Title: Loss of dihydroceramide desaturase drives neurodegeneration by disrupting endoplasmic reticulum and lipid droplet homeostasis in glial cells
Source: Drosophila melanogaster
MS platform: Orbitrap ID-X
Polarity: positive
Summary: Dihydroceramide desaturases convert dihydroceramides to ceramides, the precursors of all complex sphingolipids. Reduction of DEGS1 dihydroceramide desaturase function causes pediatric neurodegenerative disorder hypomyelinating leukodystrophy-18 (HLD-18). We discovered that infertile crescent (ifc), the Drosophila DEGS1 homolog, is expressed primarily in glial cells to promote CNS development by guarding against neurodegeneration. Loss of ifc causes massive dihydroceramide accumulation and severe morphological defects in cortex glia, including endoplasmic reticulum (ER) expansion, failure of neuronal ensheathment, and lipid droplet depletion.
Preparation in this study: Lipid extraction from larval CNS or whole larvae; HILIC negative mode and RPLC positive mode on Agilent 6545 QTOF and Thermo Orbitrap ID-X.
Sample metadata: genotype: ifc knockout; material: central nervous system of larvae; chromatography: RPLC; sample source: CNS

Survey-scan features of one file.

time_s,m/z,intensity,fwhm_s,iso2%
227,330.337,6.1e4,8,-
227,531.408,4.4e4,2,-
229,412.342,2.2e5,6,4
229,542.426,9.1e4,10,-
229,1279.778,3.6e4,7,39
229,640.393,2.1e5,9,-
229,440.374,5.5e4,5,-
229,526.431,3.5e4,17,-
230,610.372,6.7e4,5,29
230,427.265,5.1e4,7,-
231,363.220,3.0e4,6,-
233,498.400,9.0e4,11,-
234,566.346,5.4e4,5,24
237,454.374,9.3e4,11,-
237,482.405,4.8e4,15,-
238,418.353,7.2e4,5,-
238,406.855,4.3e4,8,-
238,854.584,3.2e4,7,-
239,355.284,5.1e4,6,-
239,522.319,3.5e4,6,39
242,410.348,5.5e4,11,-
242,810.558,3.7e4,7,-
242,656.494,3.4e4,12,-
242,933.739,3.1e4,34,-
243,438.379,7.3e4,13,-
246,766.531,4.7e4,7,-
247,400.342,6.1e4,7,-
247,560.379,3.2e4,5,-
248,355.284,1.2e5,6,-
248,394.353,6.8e4,12,-
249,418.353,2.1e5,5,4
249,722.505,8.1e4,6,-
250,723.508,3.3e4,7,-
251,402.358,3.3e4,7,-
251,454.293,4.0e4,6,-
252,516.353,3.2e4,6,-
254,678.479,9.9e4,7,14
254,634.374,3.2e4,6,-
257,372.347,5.6e4,7,-
257,592.327,3.7e4,6,-
257,531.408,3.0e4,9,-
258,634.453,1.3e5,7,-
259,497.343,3.3e4,6,-
260,496.340,1.3e5,6,-
262,522.355,4.9e4,5,-
262,591.430,4.8e4,7,-
262,425.775,4.7e4,5,-
263,590.426,1.4e5,8,-
263,850.542,6.1e4,6,-
266,574.431,3.8e4,8,-
267,546.400,1.4e5,8,7
267,329.324,4.2e4,6,-
269,618.458,3.2e4,12,-
269,576.411,8.5e4,7,9
269,548.379,3.3e4,6,-
271,426.358,7.3e4,8,-
272,600.468,3.8e4,29,-
272,530.405,6.6e4,6,-
273,502.374,1.1e5,6,-
273,531.408,3.8e4,8,-
277,486.379,7.5e4,8,-
278,480.309,1.2e5,6,5
278,458.348,5.2e4,10,-
278,556.442,4.2e4,29,-
278,452.395,4.0e4,33,-
281,512.416,5.2e4,31,-
281,442.353,4.1e4,7,-
283,522.356,1.1e5,6,7
288,632.437,3.0e4,4,-
289,496.421,3.1e4,34,-
289,468.390,5.7e4,31,-
291,424.363,3.9e4,34,-
291,450.325,6.2e4,5,-
291,479.360,4.7e4,5,-
292,422.294,9.4e4,5,-
293,478.356,1.6e5,5,-
294,414.322,3.1e4,7,-
294,630.382,5.4e4,6,-
295,602.351,2.0e5,6,7
295,644.398,1.5e5,6,10
295,658.414,5.4e4,6,15
295,557.293,4.3e4,6,-
295,574.320,7.2e4,6,-
296,360.363,1.2e5,8,-
299,361.366,3.5e4,8,-
300,614.484,5.1e4,25,-
300,408.368,4.3e4,33,-
300,658.510,3.5e4,26,-
306,570.458,6.4e4,25,-
307,562.402,5.4e4,7,-
308,475.297,9.6e4,6,-
308,492.324,6.2e4,6,-
308,520.355,5.8e4,6,-
308,576.418,4.4e4,6,-
308,526.314,3.6e4,6,-
311,600.468,3.5e4,8,-
313,412.379,1.4e5,7,-
313,526.431,8.6e4,27,-
315,556.442,3.9e4,7,-
320,512.416,5.2e4,7,-
323,482.405,8.4e4,26,-
323,510.437,5.2e4,25,-
327,468.390,3.9e4,10,-
332,532.385,7.2e4,2,-
332,576.411,7.0e4,2,-
332,531.408,6.1e4,2,-
332,620.437,5.7e4,2,-
332,273.917,3.8e4,2,-
332,933.738,3.7e4,2,-
332,664.463,3.6e4,2,-
332,732.553,3.5e4,2,-
332,758.570,3.3e4,2,-
332,408.855,3.0e4,10,-
334,460.270,2.1e5,3,-
334,428.337,1.9e5,1,-
334,560.416,1.5e5,1,-
334,415.212,1.4e5,3,-
334,400.306,1.2e5,3,-
334,304.300,9.0e4,14,-
334,572.437,8.8e4,3,-
334,704.516,8.6e4,6,-
334,792.568,8.5e4,4,-
334,748.542,8.3e4,5,-
334,616.463,8.3e4,4,-
334,528.411,6.5e4,6,-
334,512.416,6.0e4,3,-
334,836.594,5.8e4,4,-
334,810.686,5.7e4,2,-
334,502.316,5.2e4,5,-
334,892.542,5.2e4,3,-
334,452.395,4.8e4,10,-
334,383.279,4.6e4,3,-
334,700.427,4.4e4,3,-
334,556.442,4.4e4,5,-
334,744.453,4.2e4,3,-
334,804.490,4.1e4,5,-
334,832.505,4.1e4,3,-
334,656.401,4.1e4,3,-
334,788.479,4.0e4,3,-
334,880.620,4.0e4,4,-
334,658.510,3.9e4,3,-
334,848.516,3.9e4,4,-
334,936.568,3.8e4,4,-
334,748.484,3.7e4,4,-
334,924.647,3.6e4,3,-
334,644.494,3.6e4,3,-
334,432.280,3.6e4,5,-
334,760.463,3.4e4,4,-
334,678.479,3.4e4,2,-
334,876.532,3.4e4,4,-
334,661.493,3.3e4,4,-
334,356.280,3.3e4,3,-
334,716.437,3.2e4,5,-
334,766.531,3.1e4,4,-
334,432.238,3.1e4,3,-
334,810.558,3.0e4,3,-
335,760.585,2.2e5,2,-
335,758.570,2.1e5,2,-
335,531.408,2.0e5,3,-
335,732.554,1.9e5,2,-
335,465.904,1.4e5,2,-
335,730.538,1.3e5,2,-
335,786.601,1.3e5,2,-
335,434.846,1.3e5,155,-
335,718.538,1.3e5,3,-
335,744.554,9.9e4,2,26
335,408.893,8.8e4,5,-
335,716.523,8.1e4,2,-
335,273.955,8.0e4,5,-
335,277.927,7.7e4,2,-
335,282.906,7.0e4,77,-
335,304.888,6.5e4,16,-
335,446.873,5.9e4,2,-
335,274.976,5.7e4,2,-
335,423.857,5.4e4,2,-
335,396.887,5.3e4,159,-
335,756.554,5.2e4,2,-
335,918.775,4.9e4,5,-
335,374.905,4.6e4,12,-
335,339.897,4.6e4,3,-
335,515.367,4.3e4,4,-
335,784.585,3.6e4,2,-
335,232.929,3.5e4,5,-
335,430.875,3.5e4,9,-
335,297.992,3.5e4,3,-
335,690.507,3.4e4,3,-
335,802.740,3.3e4,3,-
335,447.858,3.2e4,3,-
335,430.837,3.1e4,7,-
335,214.918,3.1e4,3,-
335,469.856,3.0e4,3,-
335,464.884,3.0e4,5,-
336,332.331,1.4e5,13,-
336,422.384,1.1e5,23,-
336,484.385,4.8e4,4,-
336,298.347,4.2e4,4,-
336,408.368,3.7e4,8,-
336,440.358,3.4e4,11,-
336,600.468,3.4e4,4,-
336,581.406,3.1e4,3,-
